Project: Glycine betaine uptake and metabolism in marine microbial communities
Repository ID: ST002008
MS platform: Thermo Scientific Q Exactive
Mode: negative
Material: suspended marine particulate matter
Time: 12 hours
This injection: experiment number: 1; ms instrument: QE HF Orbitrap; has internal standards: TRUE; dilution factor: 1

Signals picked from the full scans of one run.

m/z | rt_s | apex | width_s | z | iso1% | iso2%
162.0666 | 1150 | 3.9e5 | 14 | - | - | -
189.0776 | 1150 | 2.9e5 | 7 | - | - | -
286.8889 | 1150 | 2.1e5 | 16 | - | - | -
150.0301 | 1150 | 1.7e5 | 9 | - | - | -
100.0393 | 1150 | 1.5e5 | 8 | - | - | -
123.0189 | 1150 | 1.4e5 | 7 | - | - | -
82.0399 | 1151 | 5.8e5 | 5 | - | - | -
65.9973 | 1151 | 5.6e5 | 9 | - | - | -
95.0240 | 1151 | 5.4e5 | 11 | - | - | -
90.0086 | 1151 | 5.0e5 | 4 | - | - | -
149.0461 | 1151 | 4.5e5 | 8 | - | - | -
123.0554 | 1151 | 4.3e5 | 4 | - | - | -
99.0189 | 1151 | 4.3e5 | 6 | - | - | -
175.0620 | 1151 | 4.1e5 | 5 | - | - | -
110.0349 | 1151 | 4.1e5 | 12 | - | - | -
125.0346 | 1151 | 4.1e5 | 6 | - | - | -
124.0506 | 1151 | 3.9e5 | 5 | - | - | -
74.0235 | 1151 | 3.8e5 | 7 | - | - | -
111.0553 | 1151 | 3.2e5 | 20 | - | - | -
111.0190 | 1151 | 2.7e5 | 15 | - | - | -
137.0347 | 1151 | 2.7e5 | 11 | - | - | -
173.0826 | 1151 | 2.3e5 | 12 | - | - | -
166.0615 | 1151 | 2.0e5 | 7 | - | - | -
187.0621 | 1151 | 2.0e5 | 13 | - | - | -
152.0457 | 1151 | 2.0e5 | 8 | - | - | -
144.0559 | 1151 | 2.0e5 | 9 | - | - | -
113.0346 | 1151 | 1.9e5 | 8 | - | - | -
96.0080 | 1151 | 1.9e5 | 45 | - | - | -
98.9657 | 1151 | 1.5e5 | 18 | - | - | -
198.9559 | 1152 | 1.0e5 | 13 | - | - | -
248.9225 | 1155 | 1.6e5 | 21 | - | - | -
60.9734 | 1156 | 1.8e5 | 7 | - | - | -
338.8964 | 1157 | 1.5e5 | 11 | - | - | -
198.0781 | 1158 | 2.7e5 | 8 | - | - | -
172.0623 | 1158 | 2.0e5 | 15 | - | - | -
133.0398 | 1158 | 1.8e5 | 16 | - | - | -
201.0779 | 1158 | 1.6e5 | 13 | - | - | -
112.9846 | 1158 | 1.1e5 | 24 | - | - | -
165.0776 | 1158 | 7.4e4 | 8 | - | - | -
203.9286 | 1159 | 1.8e5 | 33 | - | - | -
215.0740 | 1160 | 2.2e5 | 30 | - | - | -
222.9300 | 1160 | 1.3e5 | 14 | - | - | -
80.0106 | 1160 | 1.1e5 | 9 | - | - | -
190.0730 | 1161 | 1.7e5 | 17 | - | - | -
119.0241 | 1161 | 1.6e5 | 32 | - | - | -
87.0188 | 1161 | 1.1e5 | 6 | - | - | -
61.0270 | 1162 | 2.8e5 | 12 | - | - | -
116.0244 | 1162 | 1.3e5 | 9 | - | - | -
110.0349 | 1163 | 3.6e5 | 5 | - | - | -
65.9973 | 1163 | 3.3e5 | 8 | - | - | -
90.0086 | 1163 | 2.3e5 | 13 | - | - | -
146.0351 | 1163 | 1.7e5 | 8 | - | - | -
164.0458 | 1163 | 1.6e5 | 12 | - | - | -
191.0570 | 1163 | 1.3e5 | 9 | - | - | -
139.0504 | 1163 | 1.2e5 | 8 | - | - | -
189.0776 | 1164 | 3.0e5 | 7 | - | - | -
138.0299 | 1164 | 1.3e5 | 7 | - | - | -
140.0455 | 1164 | 9.6e4 | 5 | - | - | -
111.0189 | 1166 | 2.6e5 | 8 | - | - | -
152.0458 | 1166 | 1.8e5 | 8 | - | - | -
72.0079 | 1166 | 1.3e5 | 8 | - | - | -
164.9389 | 1166 | 8.9e4 | 6 | - | - | -
88.0029 | 1168 | 1.2e5 | 7 | - | - | -
157.0116 | 1168 | 1.0e5 | 8 | - | - | -
60.9668 | 1169 | 3.3e5 | 12 | - | - | -
173.0462 | 1169 | 1.3e5 | 16 | - | - | -
150.0300 | 1169 | 9.4e4 | 13 | - | - | -
61.9984 | 1170 | 2.3e5 | 9 | - | - | -
123.0190 | 1170 | 9.6e4 | 8 | - | - | -
285.9070 | 1171 | 1.3e5 | 9 | - | - | -
248.9225 | 1172 | 1.7e5 | 14 | - | - | -
173.9769 | 1172 | 1.0e5 | 8 | - | - | -
236.9147 | 1172 | 1.4e5 | 6 | - | - | -
165.0187 | 1172 | 1.2e5 | 7 | - | - | -
61.0026 | 1173 | 3.4e5 | 13 | - | - | -
61.0268 | 1173 | 3.2e5 | 15 | - | - | -
314.8818 | 1173 | 1.3e5 | 7 | - | - | -
112.9981 | 1173 | 1.3e5 | 8 | - | - | -
232.9241 | 1174 | 1.7e5 | 8 | - | - | -
89.0233 | 1174 | 8.7e4 | 8 | - | - | -
100.0393 | 1176 | 1.4e5 | 32 | - | - | -
117.0185 | 1176 | 1.2e5 | 19 | - | - | -
211.9174 | 1176 | 1.1e5 | 9 | - | - | -
137.0348 | 1177 | 2.3e5 | 25 | - | - | -
119.0241 | 1177 | 1.2e5 | 6 | - | - | -
127.0503 | 1178 | 1.3e5 | 6 | - | - | -
60.9797 | 1179 | 3.1e5 | 15 | - | - | -
245.9138 | 1179 | 1.5e5 | 12 | - | - | -
129.0912 | 1179 | 1.3e5 | 19 | - | - | -
61.0169 | 1180 | 2.8e5 | 18 | - | - | -
253.9028 | 1180 | 1.8e5 | 25 | - | - | -
72.0080 | 1180 | 1.2e5 | 11 | - | - | -
92.0495 | 1181 | 2.5e5 | 7 | - | - | -
159.0669 | 1182 | 5.2e5 | 8 | - | - | -
175.0620 | 1182 | 4.7e5 | 12 | - | - | -
108.0193 | 1182 | 4.5e5 | 5 | - | - | -
107.0240 | 1182 | 4.1e5 | 19 | - | - | -
147.0668 | 1182 | 4.0e5 | 8 | - | - | -
149.0461 | 1182 | 3.6e5 | 13 | - | - | -
144.0558 | 1182 | 3.4e5 | 7 | - | - | -
110.0349 | 1182 | 3.3e5 | 13 | - | - | -
216.0890 | 1182 | 1.8e5 | 9 | - | - | -
135.0303 | 1182 | 1.6e5 | 8 | - | - | -
184.0623 | 1182 | 1.6e5 | 10 | - | - | -
191.0935 | 1182 | 1.6e5 | 8 | - | - | -
98.9657 | 1182 | 1.5e5 | 7 | - | - | -
123.0190 | 1182 | 1.4e5 | 26 | - | - | -
150.0301 | 1182 | 1.2e5 | 11 | - | - | -
225.0895 | 1182 | 1.2e5 | 6 | - | - | -
90.0086 | 1183 | 4.5e5 | 7 | - | - | -
187.0621 | 1183 | 4.4e5 | 4 | - | - | -
186.0781 | 1183 | 4.0e5 | 8 | - | - | -
121.0397 | 1183 | 3.8e5 | 7 | - | - | -
162.0666 | 1183 | 3.7e5 | 11 | - | - | -
133.0398 | 1183 | 3.2e5 | 8 | - | - | -
93.0083 | 1183 | 3.1e5 | 10 | - | - | -
146.0352 | 1183 | 3.1e5 | 6 | - | - | -
177.0776 | 1183 | 3.0e5 | 19 | - | - | -
160.0509 | 1183 | 2.6e5 | 8 | - | - | -
190.0730 | 1183 | 2.3e5 | 24 | - | - | -
116.0244 | 1183 | 2.2e5 | 6 | - | - | -
146.0715 | 1183 | 2.0e5 | 27 | - | - | -
152.0458 | 1183 | 2.0e5 | 12 | - | - | -
166.0616 | 1183 | 1.8e5 | 30 | - | - | -
173.0826 | 1183 | 1.8e5 | 25 | - | - | -
304.9207 | 1183 | 1.4e5 | 8 | - | - | -
110.0431 | 1183 | 1.3e5 | 12 | - | - | -
80.0106 | 1184 | 1.4e5 | 8 | - | - | -
214.0817 | 1186 | 2.0e5 | 15 | - | - | -
133.9842 | 1188 | 1.6e5 | 76 | - | - | -
256.8908 | 1188 | 8.9e4 | 9 | - | - | -
256.9470 | 1190 | 1.6e5 | 26 | - | - | -
236.9148 | 1190 | 1.2e5 | 12 | - | - | -
157.0116 | 1191 | 1.3e5 | 8 | - | - | -
245.9138 | 1192 | 2.0e5 | 11 | - | - | -
174.9737 | 1192 | 9.2e4 | 11 | - | - | -
75.9934 | 1193 | 3.6e5 | 290 | - | - | -
61.0359 | 1193 | 3.3e5 | 98 | - | - | -
60.9736 | 1193 | 1.7e5 | 8 | - | - | -
80.0106 | 1193 | 1.5e5 | 10 | - | - | -
191.0936 | 1194 | 1.5e5 | 14 | - | - | -
165.0187 | 1194 | 1.0e5 | 21 | - | - | -
227.9533 | 1195 | 2.0e5 | 29 | - | - | -
133.0398 | 1195 | 2.0e5 | 14 | - | - | -
122.9665 | 1195 | 1.5e5 | 8 | - | - | -
185.0825 | 1195 | 1.2e5 | 9 | - | - | -
132.9834 | 1196 | 5.0e5 | 51 | - | - | -
280.9059 | 1196 | 2.6e5 | 74 | - | - | -
211.9174 | 1196 | 1.4e5 | 8 | - | - | -
107.0372 | 1196 | 1.1e5 | 10 | - | - | -
178.0617 | 1196 | 1.0e5 | 6 | - | - | -
108.0556 | 1196 | 9.4e4 | 6 | - | - | -
60.9765 | 1197 | 1.8e5 | 8 | - | - | -
110.0430 | 1197 | 1.5e5 | 8 | - | - | -
61.9913 | 1197 | 1.5e5 | 14 | - | - | -
94.0287 | 1197 | 1.4e5 | 8 | - | - | -
134.0715 | 1197 | 1.2e5 | 10 | - | - | -
61.0031 | 1198 | 4.1e5 | 8 | - | - | -
123.9011 | 1198 | 1.7e5 | 16 | - | - | -
164.0459 | 1198 | 1.6e5 | 11 | - | - | -
150.0301 | 1198 | 1.2e5 | 7 | - | - | -
135.0554 | 1198 | 1.1e5 | 7 | - | - | -
72.0079 | 1199 | 1.3e5 | 16 | - | - | -
160.0509 | 1200 | 2.4e5 | 11 | - | - | -
116.0244 | 1200 | 1.5e5 | 16 | - | - | -
203.9285 | 1200 | 1.4e5 | 13 | - | - | -
129.0912 | 1200 | 1.1e5 | 20 | - | - | -
179.0568 | 1200 | 9.1e4 | 9 | - | - | -
183.0670 | 1200 | 8.4e4 | 7 | - | - | -
60.9770 | 1201 | 1.8e5 | 22 | - | - | -
205.0729 | 1201 | 9.8e4 | 10 | - | - | -
91.0209 | 1202 | 2.5e5 | 23 | - | - | -
304.9208 | 1203 | 1.4e5 | 22 | - | - | -
222.9297 | 1203 | 1.3e5 | 8 | - | - | -
198.9557 | 1203 | 1.2e5 | 22 | - | - | -
232.9243 | 1203 | 1.2e5 | 11 | - | - | -
61.0043 | 1204 | 2.8e5 | 11 | - | - | -
97.0396 | 1205 | 3.3e5 | 4 | - | - | -
84.0192 | 1205 | 2.2e5 | 8 | - | - | -
286.8891 | 1205 | 1.5e5 | 9 | - | - | -
108.0386 | 1205 | 1.1e5 | 18 | - | - | -
265.9105 | 1206 | 2.3e5 | 30 | - | - | -
137.0348 | 1206 | 2.0e5 | 7 | - | - | -
253.9028 | 1206 | 1.9e5 | 39 | - | - | -
249.9704 | 1206 | 1.3e5 | 10 | - | - | -
338.8963 | 1208 | 1.3e5 | 7 | - | - | -
101.0233 | 1209 | 1.6e5 | 10 | - | - | -
113.0346 | 1209 | 1.5e5 | 18 | - | - | -
122.9665 | 1209 | 9.8e4 | 9 | - | - | -
65.9973 | 1210 | 2.8e5 | 10 | - | - | -
111.0189 | 1210 | 1.9e5 | 10 | - | - | -
171.1384 | 1210 | 1.3e5 | 7 | - | - | -
85.0284 | 1210 | 1.2e5 | 6 | - | - | -
150.0300 | 1210 | 1.2e5 | 7 | - | - | -
88.0029 | 1210 | 1.2e5 | 11 | - | - | -
135.0554 | 1210 | 9.6e4 | 7 | - | - | -
66.0086 | 1211 | 5.6e5 | 6 | - | - | -
90.0086 | 1211 | 2.0e5 | 4 | - | - | -
166.0616 | 1211 | 1.4e5 | 8 | - | - | -
248.9224 | 1212 | 1.8e5 | 34 | - | - | -
133.0398 | 1212 | 1.3e5 | 6 | - | - | -
322.9189 | 1212 | 1.2e5 | 14 | - | - | -
262.9077 | 1214 | 8.4e4 | 7 | - | - | -
63.9995 | 1215 | 1.6e5 | 7 | - | - | -
87.0188 | 1215 | 1.2e5 | 15 | - | - | -
100.0393 | 1216 | 1.4e5 | 24 | - | - | -
172.0623 | 1216 | 1.3e5 | 5 | - | - | -
191.0570 | 1216 | 9.3e4 | 5 | - | - | -
256.9469 | 1217 | 1.3e5 | 13 | - | - | -
61.0170 | 1218 | 3.2e5 | 6 | - | - | -
123.9010 | 1218 | 9.7e4 | 8 | - | - | -
60.9670 | 1219 | 2.4e5 | 7 | - | - | -
249.9703 | 1219 | 9.8e4 | 8 | - | - | -
134.0715 | 1220 | 1.4e5 | 11 | - | - | -
110.0431 | 1220 | 1.2e5 | 11 | - | - | -
61.0066 | 1220 | 1.6e5 | 9 | - | - | -
232.9241 | 1220 | 9.1e4 | 11 | - | - | -
157.0116 | 1221 | 1.2e5 | 8 | - | - | -
143.1069 | 1222 | 2.6e5 | 52 | - | - | -
346.8780 | 1222 | 1.5e5 | 9 | - | - | -
114.0186 | 1223 | 2.1e5 | 83 | - | - | -
236.9148 | 1223 | 1.6e5 | 18 | - | - | -
72.0079 | 1223 | 1.3e5 | 19 | - | - | -
268.9190 | 1224 | 1.2e5 | 7 | - | - | -
125.0347 | 1226 | 4.4e5 | 6 | - | - | -
65.9972 | 1226 | 3.6e5 | 9 | - | - | -
162.0666 | 1226 | 3.5e5 | 19 | - | - | -
111.0189 | 1226 | 3.4e5 | 10 | - | - | -
90.0086 | 1226 | 3.3e5 | 19 | - | - | -
161.0461 | 1226 | 2.7e5 | 13 | - | - | -
152.0458 | 1226 | 2.4e5 | 17 | - | - | -
166.0616 | 1226 | 2.3e5 | 13 | - | - | -
216.0888 | 1226 | 2.3e5 | 29 | - | - | -
133.0398 | 1226 | 2.0e5 | 31 | - | - | -
123.0190 | 1226 | 2.0e5 | 27 | - | - | -
140.0457 | 1226 | 1.8e5 | 5 | - | - | -
193.0726 | 1226 | 1.7e5 | 9 | - | - | -
178.0616 | 1226 | 1.7e5 | 9 | - | - | -
210.0782 | 1226 | 1.7e5 | 7 | - | - | -
108.0556 | 1226 | 1.6e5 | 17 | - | - | -
191.0571 | 1226 | 1.5e5 | 6 | - | - | -
133.0591 | 1226 | 1.4e5 | 15 | - | - | -
129.0912 | 1226 | 1.3e5 | 16 | - | - | -
217.0725 | 1226 | 1.2e5 | 10 | - | - | -
60.9788 | 1228 | 2.0e5 | 16 | - | - | -
94.0287 | 1228 | 1.4e5 | 21 | - | - | -
200.0939 | 1229 | 1.3e5 | 9 | - | - | -
61.0025 | 1230 | 5.4e5 | 4 | - | - | -
214.0806 | 1230 | 2.0e5 | 11 | - | - | -
105.9349 | 1230 | 1.2e5 | 12 | - | - | -
61.0271 | 1231 | 3.6e5 | 25 | - | - | -
266.9092 | 1231 | 1.0e5 | 12 | - | - | -
164.0458 | 1232 | 2.3e5 | 19 | - | - | -
113.0346 | 1232 | 1.9e5 | 19 | - | - | -
244.9037 | 1232 | 1.7e5 | 20 | - | - | -
134.9810 | 1232 | 1.2e5 | 7 | - | - | -
118.0400 | 1233 | 5.0e5 | 4 | - | - | -
124.0506 | 1233 | 3.8e5 | 14 | - | - | -
110.0349 | 1233 | 3.7e5 | 5 | - | - | -
69.0082 | 1233 | 2.5e5 | 8 | - | - | -
227.9518 | 1233 | 2.2e5 | 27 | - | - | -
188.0573 | 1233 | 1.7e5 | 17 | - | - | -
96.0080 | 1233 | 1.7e5 | 51 | - | - | -
135.0555 | 1233 | 1.5e5 | 14 | - | - | -
184.0623 | 1233 | 1.2e5 | 5 | - | - | -
98.0348 | 1233 | 9.1e4 | 10 | - | - | -
61.0270 | 1234 | 3.8e5 | 37 | - | - | -
61.9983 | 1234 | 2.6e5 | 8 | - | - | -
185.0827 | 1234 | 1.2e5 | 8 | - | - | -
256.9112 | 1235 | 2.8e5 | 30 | - | - | -
272.9246 | 1235 | 1.4e5 | 16 | - | - | -
150.0301 | 1237 | 1.3e5 | 17 | - | - | -
286.8884 | 1237 | 9.0e4 | 6 | - | - | -
101.0345 | 1237 | 9.7e4 | 9 | - | - | -
249.9703 | 1238 | 7.9e4 | 5 | - | - | -
173.0826 | 1239 | 1.7e5 | 16 | - | - | -
141.0005 | 1239 | 1.1e5 | 12 | - | - | -
304.9208 | 1240 | 1.6e5 | 23 | - | - | -
268.9190 | 1240 | 1.6e5 | 11 | - | - | -
107.0372 | 1240 | 1.3e5 | 7 | - | - | -
277.9178 | 1241 | 1.8e5 | 9 | - | - | -
129.0912 | 1241 | 1.4e5 | 6 | - | - | -
138.0188 | 1241 | 1.2e5 | 9 | - | - | -
238.9487 | 1242 | 2.9e5 | 62 | - | - | -
165.0187 | 1242 | 9.2e4 | 8 | - | - | -
227.9156 | 1244 | 1.8e5 | 13 | - | - | -
285.9067 | 1244 | 1.2e5 | 9 | - | - | -
214.9335 | 1244 | 1.1e5 | 9 | - | - | -
222.9148 | 1246 | 2.7e5 | 83 | - | - | -
88.0029 | 1246 | 1.4e5 | 32 | - | - | -
98.9657 | 1246 | 1.4e5 | 33 | - | - | -
61.0361 | 1247 | 3.5e5 | 20 | - | - | -
247.9122 | 1248 | 2.9e5 | 29 | - | - | -
309.8936 | 1248 | 1.7e5 | 11 | - | - | -
146.0240 | 1248 | 9.8e4 | 5 | - | - | -
301.9052 | 1249 | 9.0e4 | 9 | - | - | -
72.9919 | 1251 | 1.6e5 | 13 | - | - | -
289.8974 | 1253 | 2.2e5 | 8 | - | - | -
342.8795 | 1253 | 1.6e5 | 30 | - | - | -
304.9208 | 1253 | 1.3e5 | 9 | - | - | -
227.9496 | 1254 | 2.2e5 | 30 | - | - | -
129.0547 | 1254 | 1.4e5 | 8 | - | - | -
94.9920 | 1254 | 5.8e5 | 114 | - | - | -
61.0169 | 1254 | 3.5e5 | 4 | - | - | -
60.9667 | 1254 | 2.8e5 | 20 | - | - | -
239.9233 | 1254 | 2.0e5 | 29 | - | - | -
354.8872 | 1254 | 1.3e5 | 8 | - | - | -
171.1386 | 1254 | 1.2e5 | 10 | - | - | -
60.9567 | 1255 | 3.2e5 | 20 | - | - | -
61.0030 | 1256 | 5.3e5 | 6 | - | - | -
122.9665 | 1256 | 2.4e5 | 19 | - | - | -
107.0433 | 1257 | 4.2e5 | 5 | - | - | -
123.0554 | 1257 | 4.1e5 | 6 | - | - | -
90.0086 | 1257 | 3.9e5 | 9 | - | - | -
187.0621 | 1257 | 3.8e5 | 5 | - | - | -
246.9300 | 1257 | 3.7e5 | 54 | - | - | -
121.0397 | 1257 | 3.6e5 | 6 | - | - | -
202.0731 | 1257 | 2.8e5 | 10 | - | - | -
116.0244 | 1257 | 2.2e5 | 4 | - | - | -
84.0192 | 1257 | 1.9e5 | 8 | - | - | -
123.0190 | 1257 | 1.9e5 | 35 | - | - | -
178.0616 | 1257 | 1.8e5 | 14 | - | - | -
174.0666 | 1257 | 1.6e5 | 6 | - | - | -
346.8778 | 1257 | 1.1e5 | 12 | - | - | -
107.0240 | 1258 | 4.9e5 | 6 | - | - | -
138.0663 | 1258 | 3.0e5 | 6 | - | - | -
190.0730 | 1258 | 2.8e5 | 13 | - | - | -
76.0028 | 1258 | 2.2e5 | 6 | - | - | -
69.0082 | 1258 | 1.9e5 | 17 | - | - | -
288.8866 | 1258 | 1.4e5 | 14 | - | - | -
100.0393 | 1258 | 1.2e5 | 12 | - | - | -
188.0573 | 1258 | 1.1e5 | 17 | - | - | -
361.8643 | 1258 | 9.9e4 | 11 | - | - | -
100.0029 | 1258 | 9.7e4 | 7 | - | - | -
344.8771 | 1261 | 1.3e5 | 8 | - | - | -
105.9348 | 1262 | 1.5e5 | 13 | - | - | -
268.9252 | 1262 | 1.0e5 | 5 | - | - | -
292.9059 | 1263 | 3.1e5 | 17 | - | - | -
386.8626 | 1263 | 1.3e5 | 6 | - | - | -
395.8615 | 1264 | 1.2e5 | 14 | - | - | -
129.0911 | 1264 | 1.1e5 | 8 | - | - | -
418.8664 | 1265 | 2.4e5 | 29 | - | - | -
415.8582 | 1265 | 1.8e5 | 22 | - | - | -
364.8729 | 1265 | 1.4e5 | 7 | - | - | -
409.8677 | 1265 | 1.4e5 | 8 | - | - | -
117.0183 | 1265 | 1.2e5 | 25 | - | - | -
300.8946 | 1266 | 2.6e5 | 16 | - | - | -
412.8496 | 1266 | 1.3e5 | 8 | - | - | -
484.8384 | 1268 | 2.1e5 | 4 | - | - | -
378.8739 | 1268 | 1.7e5 | 30 | - | - | -
227.9158 | 1268 | 1.4e5 | 14 | - | - | -
227.9482 | 1269 | 1.9e5 | 12 | - | - | -
134.0714 | 1269 | 1.6e5 | 20 | - | - | -
165.0187 | 1269 | 1.1e5 | 14 | - | - | -
345.8881 | 1270 | 2.6e5 | 12 | - | - | -
328.8795 | 1270 | 1.6e5 | 39 | - | - | -
280.8980 | 1271 | 1.5e5 | 18 | - | - | -
362.8758 | 1271 | 1.7e5 | 31 | - | - | -
439.8450 | 1271 | 1.6e5 | 9 | - | - | -
110.0236 | 1271 | 8.7e4 | 8 | - | - | -
312.9022 | 1272 | 3.4e5 | 35 | - | - | -
100.0030 | 1272 | 1.0e5 | 8 | - | - | -
250.9207 | 1273 | 2.1e5 | 28 | - | - | -
123.9011 | 1273 | 1.5e5 | 67 | - | - | -
417.8560 | 1274 | 1.6e5 | 11 | - | - | -
356.8853 | 1275 | 3.5e5 | 19 | - | - | -
406.8587 | 1276 | 2.2e5 | 20 | - | - | -
280.8980 | 1276 | 1.6e5 | 16 | - | - | -
268.9250 | 1276 | 1.5e5 | 18 | - | - | -
117.0183 | 1276 | 1.4e5 | 6 | - | - | -
114.9352 | 1276 | 1.3e5 | 5 | - | - | -
148.9611 | 1276 | 1.2e5 | 17 | - | - | -
367.8825 | 1276 | 9.5e4 | 5 | - | - | -
293.4066 | 1276 | 9.4e4 | 9 | - | - | -
140.9647 | 1277 | 4.5e5 | 29 | - | - | -
166.9567 | 1277 | 4.2e5 | 24 | - | - | -
409.8677 | 1277 | 2.1e5 | 20 | - | - | -
344.8777 | 1277 | 2.1e5 | 23 | - | - | -
397.8596 | 1277 | 1.6e5 | 22 | - | - | -
227.9499 | 1278 | 2.2e5 | 15 | - | - | -
311.8917 | 1278 | 1.9e5 | 24 | - | - | -
188.9389 | 1279 | 2.9e5 | 34 | - | - | -
451.8526 | 1279 | 1.9e5 | 12 | - | - | -
171.1384 | 1279 | 1.6e5 | 18 | - | - | -
128.0343 | 1279 | 1.0e5 | 10 | - | - | -
180.9575 | 1280 | 4.6e5 | 74 | - | - | -
336.8893 | 1280 | 3.2e5 | 25 | - | - | -
492.8283 | 1280 | 1.4e5 | 19 | - | - | -
129.0912 | 1280 | 1.3e5 | 10 | - | - | -
108.0192 | 1281 | 3.8e5 | 5 | - | - | -
135.0555 | 1281 | 1.7e5 | 20 | - | - | -
178.0617 | 1281 | 1.5e5 | 6 | - | - | -
108.0556 | 1281 | 1.5e5 | 13 | - | - | -
256.9111 | 1281 | 1.5e5 | 8 | - | - | -
138.0188 | 1281 | 1.3e5 | 8 | - | - | -
440.8587 | 1281 | 1.3e5 | 11 | - | - | -
158.0465 | 1281 | 1.2e5 | 12 | - | - | -
534.8126 | 1282 | 1.5e5 | 8 | - | - | -
112.0393 | 1282 | 1.4e5 | 10 | - | - | -
127.0504 | 1282 | 1.1e5 | 7 | - | - | -
